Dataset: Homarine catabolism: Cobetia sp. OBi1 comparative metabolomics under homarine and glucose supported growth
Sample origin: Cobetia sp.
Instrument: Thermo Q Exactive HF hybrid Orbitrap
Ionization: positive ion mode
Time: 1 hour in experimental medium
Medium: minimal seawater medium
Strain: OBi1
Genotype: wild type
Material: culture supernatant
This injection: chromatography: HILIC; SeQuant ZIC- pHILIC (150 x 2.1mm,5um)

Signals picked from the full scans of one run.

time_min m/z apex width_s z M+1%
2.39 477.205 2.5e5 37 - -
2.44 122.082 3.2e5 131 - -
2.44 297.159 3.0e5 50 - -
2.45 172.076 9.6e5 28 - -
2.48 89.072 3.8e5 20 - -
2.50 144.982 9.9e5 20 1 5
2.51 353.937 2.8e5 21 - -
2.58 61.040 2.4e5 65 - -
2.61 116.107 7.5e5 31 1 9
2.61 147.063 2.4e5 22 - -
2.64 147.055 3.2e6 36 1 9
2.71 96.045 9.2e6 40 1 6
2.74 111.092 8.5e5 29 - -
2.74 119.061 3.6e5 26 1 10
2.76 97.040 4.0e5 11 - -
2.80 94.066 7.1e5 33 - -
2.82 97.040 4.1e5 13 1 6
2.89 124.087 5.0e5 14 - -
2.91 130.087 1.4e6 31 1 6
2.91 130.159 7.0e5 150 - -
2.92 69.046 8.7e5 18 1 5
2.96 167.093 2.1e5 31 - -
2.97 122.024 5.5e5 23 1 7
3.03 148.097 3.8e5 24 - -
3.06 94.066 6.5e5 18 - -
3.09 162.055 2.8e5 23 - -
3.17 74.061 2.5e5 14 - -
3.21 110.061 4.7e5 21 - -
3.26 124.040 1.3e7 61 1 7
3.34 72.082 5.7e5 83 1 5
3.34 110.061 4.4e5 5 - -
3.34 74.061 4.1e5 17 - -
3.34 95.061 2.4e5 101 - -
3.35 112.062 2.8e5 6 - -
3.35 324.077 2.2e5 90 - -
3.37 100.076 4.5e5 18 - -
3.38 130.006 2.6e5 22 - -
3.40 71.061 2.2e5 11 - -
3.41 120.056 1.1e6 45 - -
3.41 115.123 2.4e5 24 - -
3.41 111.056 2.1e5 27 - -
3.43 110.061 3.9e5 5 - -
3.47 170.081 2.8e6 17 1 9
3.47 367.094 1.2e6 122 1 7
3.47 124.087 5.5e5 79 - -
3.47 235.072 4.7e5 16 1 16
3.47 152.071 4.7e5 17 1 9
3.57 97.040 4.0e5 8 - -
3.70 97.040 8.3e5 14 1 6
3.72 116.071 8.5e6 22 1 6
3.73 98.061 4.8e5 23 1 7
3.79 96.045 3.2e5 4 - -
3.81 71.061 2.9e5 60 - -
3.81 61.040 2.8e5 140 - -
3.82 150.113 2.2e6 15 1 7
3.85 173.092 8.7e5 28 1 8
3.85 115.123 2.5e5 10 - -
3.87 188.165 3.3e5 11 1 11
3.87 128.071 2.8e5 28 - -
3.89 155.082 4.9e5 28 - -
3.89 109.077 2.6e5 28 1 8
3.93 110.061 1.1e6 37 1 6
3.93 96.045 3.7e5 8 - -
3.98 174.149 4.7e5 8 1 11
3.98 115.123 2.2e5 44 - -
3.99 100.076 7.0e5 46 1 7
3.99 258.170 2.7e5 11 1 12
4.01 146.081 2.4e6 26 - -
4.01 162.055 2.9e5 24 - -
4.19 139.050 3.5e5 33 1 9
4.20 132.102 7.1e5 16 1 9
4.20 396.110 3.2e5 14 1 12
4.22 383.115 4.4e5 14 1 9
4.22 425.125 2.3e5 10 1 12
4.22 74.061 2.2e5 19 - -
4.23 88.076 3.0e7 14 1 5
4.23 338.057 1.4e6 13 1 9
4.23 129.103 2.6e5 14 - -
4.25 70.066 7.2e5 17 - -
4.26 326.175 3.0e5 14 - -
4.32 96.045 4.5e5 20 - -
4.36 139.123 3.0e5 14 - -
4.40 149.024 7.9e5 211 1 11
4.40 241.102 5.5e5 191 1 11
4.40 383.153 5.4e5 36 - -
4.40 86.061 4.5e5 24 1 7
4.42 122.082 2.7e5 50 - -
4.42 339.346 2.4e5 44 - -
4.46 212.095 3.8e6 114 - -
4.46 112.062 3.1e6 20 - -
4.46 163.050 1.8e6 38 1 9
4.46 239.139 5.0e5 47 1 17
4.48 250.988 3.9e6 124 1 3
4.48 338.342 1.0e6 62 - -
4.52 189.066 4.9e5 55 - -
4.52 265.004 4.4e5 140 - -
4.52 194.085 3.8e5 43 1 11
4.52 144.077 3.6e5 44 - -
4.52 268.015 3.1e5 43 - -
4.52 213.099 2.8e5 77 - -
4.54 239.106 1.3e7 217 1 8
4.54 269.035 3.3e5 177 - -
4.55 124.040 7.3e6 15 1 8
4.55 296.046 3.0e6 179 - -
4.55 119.061 1.8e6 16 1 8
4.55 284.164 1.6e6 36 - -
4.55 276.196 7.6e5 177 1 20
4.55 190.050 4.3e5 76 1 14
4.55 223.097 2.5e5 210 - -
4.60 166.080 4.5e5 13 1 11
4.69 130.159 7.1e5 32 - -
4.69 120.102 6.5e5 15 1 6
4.70 111.092 7.8e5 152 - -
4.70 139.123 3.2e5 54 1 11
4.75 130.159 6.6e5 9 - -
4.75 124.087 5.9e5 45 - -
4.76 97.042 2.7e5 21 - -
4.79 96.045 6.1e7 22 1 6
4.79 309.041 7.9e5 41 1 5
4.81 94.066 8.6e5 99 - -
4.81 136.062 2.4e5 26 - -
4.85 94.066 8.2e5 7 - -
4.87 115.123 2.4e5 33 - -
4.92 341.104 4.8e5 43 - -
4.93 128.071 2.8e5 12 - -
5.01 95.061 2.8e5 25 - -
5.08 174.137 2.7e5 24 - -
5.08 82.066 2.3e5 23 - -
5.13 145.097 9.7e5 18 - -
5.13 124.040 5.1e5 11 - -
5.13 87.056 3.8e5 23 - -
5.13 339.265 2.1e5 43 1 27
5.14 128.071 4.9e5 17 - -
5.14 477.206 2.2e5 44 - -
5.20 118.066 1.2e6 4 - -
5.22 136.051 4.2e5 17 - -
5.28 110.061 5.5e5 14 - -
5.29 162.055 3.9e5 28 - -
5.32 78.035 3.6e5 10 - -
5.34 211.144 2.7e5 19 - -
5.35 83.061 3.9e6 313 - -
5.35 282.145 3.6e5 13 - -
5.38 137.935 4.2e5 8 - -
5.38 227.401 2.6e5 19 - -
5.40 138.477 7.0e5 11 - -
5.40 98.091 3.6e5 11 - -
5.43 110.061 5.2e5 17 - -
5.43 138.175 4.8e5 38 - -
5.47 139.123 3.0e5 7 - -
5.47 141.001 2.4e5 11 - -
5.47 140.056 2.2e5 13 - -
5.47 97.077 2.1e5 8 - -
5.49 116.108 3.1e5 24 - -
5.50 137.904 3.2e5 32 - -
5.50 138.205 2.4e5 20 - -
5.52 93.058 8.4e5 22 - -
5.52 308.161 2.6e5 39 - -
5.52 60.045 2.3e5 32 - -
5.53 138.055 8.1e8 40 1 8
5.53 196.108 2.5e7 42 - -
5.53 139.052 3.3e6 39 - -
5.53 231.113 1.9e6 21 1 16
5.53 199.127 1.4e6 39 - -
5.53 137.635 9.1e5 19 3 36
5.55 141.074 4.3e7 40 - -
5.55 276.106 5.9e6 22 1 12
5.55 278.122 4.3e6 21 - -
5.55 143.078 3.6e5 28 - -
5.55 190.142 2.4e5 16 - -
5.56 187.123 1.7e6 21 1 19
5.56 78.035 5.4e5 21 - -
5.56 138.140 3.0e5 12 - -
5.56 137.047 3.0e5 21 - -
5.58 83.061 4.7e6 12 - -
5.58 297.085 8.1e5 26 - -
5.58 282.146 2.9e5 11 - -
5.59 94.066 2.7e7 25 - -
5.59 197.112 2.5e6 41 - -
5.59 279.128 1.3e6 18 - -
5.59 140.056 2.4e5 19 - -
5.61 376.154 3.8e5 24 - -
5.61 234.132 3.6e5 19 - -
5.61 91.042 2.7e5 28 - -
5.62 275.103 3.7e7 21 - -
5.62 197.106 4.2e5 29 - -
5.62 84.064 3.2e5 22 - -
5.64 95.072 2.8e5 18 - -
5.65 160.037 6.7e5 30 - -
5.65 79.042 2.8e5 31 - -
5.65 211.145 2.4e5 18 - -
5.67 142.080 1.4e7 40 1 8
5.67 142.077 3.0e6 40 - -
5.67 140.062 2.0e6 39 - -
5.67 95.069 2.0e6 24 - -
5.67 119.061 1.7e6 36 - -
5.67 97.085 1.5e6 23 - -
5.67 138.477 8.9e5 19 - -
5.67 93.058 8.9e5 15 - -
5.67 110.061 6.6e5 25 - -
5.71 227.400 3.5e5 21 - -
5.71 71.061 3.1e5 31 - -
5.73 276.099 2.4e5 4 - -
5.74 78.035 4.6e5 4 - -
5.76 200.134 4.1e5 25 - -
5.79 92.038 1.8e6 560 - -
5.88 84.064 2.2e5 23 - -
5.89 61.040 6.7e5 8 - -
5.97 72.082 3.8e5 12 - -
6.00 88.076 8.5e5 14 - -
6.00 124.087 5.7e5 236 - -
6.01 100.076 4.1e5 29 - -
6.01 145.097 3.0e5 29 1 12
6.03 136.051 4.5e5 22 - -
6.05 124.040 2.3e5 64 - -
6.05 339.265 2.2e5 63 1 25
6.06 269.035 2.6e5 120 - -
6.08 341.104 3.7e5 73 - -
6.08 70.066 2.4e5 38 - -
6.17 284.197 2.5e5 100 - -
6.18 338.342 6.3e5 289 - -
6.20 296.046 2.4e6 148 - -
6.20 114.092 2.6e5 42 - -
6.21 239.139 3.4e5 204 1 16
6.23 111.092 4.0e5 104 - -
6.23 265.004 2.5e5 389 - -
6.31 72.082 3.6e5 131 - -
6.32 122.082 2.9e5 9 - -
6.34 137.046 3.1e5 21 - -
6.36 90.092 1.3e6 18 1 4
6.47 137.046 2.5e5 4 - -
6.66 62.061 2.9e5 44 - -
6.72 162.113 3.2e5 25 - -
6.74 113.108 5.4e5 62 - -
6.74 110.061 4.1e5 31 - -
6.82 110.061 3.4e5 5 - -
6.82 234.077 2.5e5 53 - -
6.89 118.123 2.2e6 20 1 7
6.89 127.073 1.4e6 19 - -
6.89 309.041 6.9e5 325 - -
6.89 100.113 2.5e5 37 - -
6.96 62.061 3.7e5 20 - -
6.99 277.062 6.8e5 12 1 10
7.02 117.049 7.6e6 17 - -
7.02 261.088 1.7e6 21 1 9
7.02 297.159 1.3e6 14 1 11
7.02 342.170 6.7e5 26 1 13
7.02 499.188 6.5e5 10 1 18
7.02 189.066 4.8e5 22 - -
7.02 139.123 3.4e5 240 1 10
7.02 737.287 2.4e5 5 1 32
7.02 360.180 2.1e5 15 - -
7.03 239.106 3.5e7 17 1 8
7.03 477.206 2.6e6 10 1 20
7.03 118.066 1.3e6 124 - -
7.03 233.090 4.1e5 11 - -
7.05 284.164 1.6e6 18 1 12
7.05 355.147 6.4e5 11 1 14
7.05 450.195 2.8e5 18 1 17
7.06 130.159 9.9e5 73 - -
7.06 113.108 4.8e5 5 - -
7.06 148.097 3.5e5 12 1 9
7.06 183.186 2.8e5 22 - -
7.06 168.066 2.7e5 32 - -
7.06 114.092 2.4e5 126 - -
7.06 191.045 2.3e5 14 - -
7.08 70.066 2.4e5 104 - -
7.08 106.087 2.2e5 109 - -
7.09 128.071 2.4e5 14 - -
7.12 164.092 7.5e5 14 1 8
7.12 194.085 3.7e5 152 - -
7.14 140.034 2.3e6 14 1 6
7.14 135.056 5.8e5 14 1 8
7.14 100.076 3.7e5 109 - -
7.14 112.040 2.7e5 15 - -
7.15 146.081 2.6e5 15 - -
7.20 87.094 5.1e5 11 - -
7.20 391.285 2.3e5 306 - -
7.20 371.198 2.3e5 11 1 16
7.21 133.099 1.3e6 12 1 7
7.21 132.102 2.3e5 14 - -
7.23 182.015 2.2e6 17 1 11
7.23 180.008 1.2e6 17 - -
7.24 154.050 3.1e5 14 - -
7.27 113.108 5.1e5 145 - -
7.29 181.012 6.6e7 18 - -
7.29 149.024 8.7e5 311 1 10
7.29 190.108 7.0e5 104 - -
7.29 276.196 5.9e5 313 - -
7.29 144.077 3.1e5 125 - -
7.29 177.055 2.8e5 303 - -
7.30 163.050 7.5e5 14 - -
7.35 110.061 4.3e5 32 1 9
7.36 130.159 1.3e6 28 - -
7.39 190.050 2.4e6 12 1 11
7.41 123.097 5.2e5 16 - -
7.41 110.061 3.5e5 5 - -
7.42 118.087 1.7e6 19 1 6
7.44 124.100 2.0e7 18 - -
7.44 230.049 7.1e5 15 1 9
7.45 171.113 9.7e5 229 - -
7.45 122.082 4.9e5 71 - -
7.45 182.154 2.3e5 15 - -
7.49 139.050 2.8e5 5 - -
7.49 86.061 2.5e5 49 - -
7.53 208.116 3.3e5 14 1 11
7.53 191.090 3.3e5 15 1 11
7.53 164.046 2.4e5 16 - -
7.55 112.040 7.0e5 12 - -
7.59 139.050 6.9e5 11 1 6
7.59 223.097 2.6e5 303 - -
7.68 61.040 3.3e5 93 - -
7.68 86.061 2.6e5 9 - -
7.71 166.050 3.9e5 13 1 10
7.71 139.143 3.7e5 19 - -
7.74 140.034 2.2e6 18 1 8
7.85 212.095 3.7e6 271 - -
7.87 94.066 1.6e6 80 - -
7.94 86.061 2.9e5 23 - -
7.96 88.113 2.3e5 27 1 9
7.97 127.051 3.6e6 11 1 1
7.97 81.045 4.9e5 14 1 7
7.97 110.061 3.8e5 34 - -
8.07 141.066 3.9e5 15 1 9
8.07 159.077 3.7e5 17 1 7
8.12 95.025 3.9e5 14 1 6
8.12 113.035 3.3e5 7 - -
8.12 146.081 3.3e5 13 1 8
8.18 237.936 3.6e5 12 - -
8.18 88.113 2.2e5 24 - -
8.23 111.092 2.9e5 53 - -
8.23 111.056 2.7e5 15 - -
8.29 126.137 2.3e6 13 1 6
8.29 80.132 7.6e5 13 1 6
8.29 110.061 3.9e5 6 - -
8.30 61.040 3.6e5 5 - -
8.35 155.054 9.3e6 18 - -
8.35 177.036 5.2e5 17 - -
8.37 200.112 2.7e5 17 1 12
8.38 124.040 3.1e5 14 - -
8.40 156.058 4.5e5 17 1 6
8.44 110.061 3.9e5 26 - -
8.47 112.040 6.8e6 12 1 6
8.47 207.040 3.2e5 13 - -
8.56 189.950 4.8e5 12 1 6
8.64 122.082 3.2e6 19 1 5
8.86 213.060 2.5e5 13 - -
8.87 224.128 4.3e5 15 - -
8.87 86.061 3.0e5 46 - -
8.89 100.076 2.7e5 74 - -
8.90 110.061 3.6e5 15 - -
8.90 72.082 2.9e5 18 - -
8.92 169.072 4.6e6 13 1 5
8.92 60.045 2.3e5 55 - -
8.92 124.118 2.2e5 5 - -
8.93 152.046 4.6e5 14 1 6
8.93 191.054 3.7e5 12 - -
9.01 144.066 9.0e5 17 1 7
9.01 116.071 6.0e5 16 1 5
9.03 161.092 2.9e6 18 1 7
9.04 77.110 5.5e5 15 1 5
9.04 121.102 4.6e5 14 - -
9.04 70.066 2.2e5 36 - -
9.06 123.115 7.6e6 15 1 6
9.06 122.109 1.7e6 16 - -
9.10 194.118 4.9e5 22 1 12
9.10 139.988 3.0e5 134 - -
9.13 111.092 2.6e5 38 - -
9.13 255.101 2.4e5 160 - -
9.15 202.108 3.2e5 16 1 10
9.24 213.099 3.0e5 273 - -
9.26 106.087 2.5e5 15 - -
9.29 124.087 3.3e5 29 - -
9.30 61.040 3.4e5 24 - -
9.35 178.986 2.6e5 125 - -
9.41 86.061 3.4e5 63 - -
9.42 60.045 3.0e5 23 - -
9.45 193.002 3.5e5 130 1 11
9.45 234.077 2.5e5 216 - -
9.47 143.082 5.2e7 14 1 7
9.47 104.071 3.3e6 223 - -
9.47 97.077 7.8e5 15 1 7
9.47 207.018 5.3e5 130 - -
9.47 110.061 4.6e5 36 - -
9.47 144.079 3.5e5 10 - -
9.50 162.076 2.8e5 11 - -
9.55 70.066 2.2e5 91 - -
9.56 89.035 3.7e5 15 - -
9.61 88.076 1.0e6 367 - -
9.65 106.087 3.9e6 22 1 4
9.68 111.092 2.3e5 73 - -
9.71 130.047 1.2e6 14 1 2
9.71 113.108 3.2e5 34 - -
9.84 120.066 3.3e5 17 1 6
9.84 124.087 2.9e5 12 - -
9.87 110.061 3.8e5 35 - -
9.94 124.087 3.1e5 7 - -
9.96 107.050 2.6e5 31 1 9
10.02 72.082 3.4e5 75 - -
10.02 60.045 2.8e5 25 - -
10.02 112.062 2.2e5 8 - -
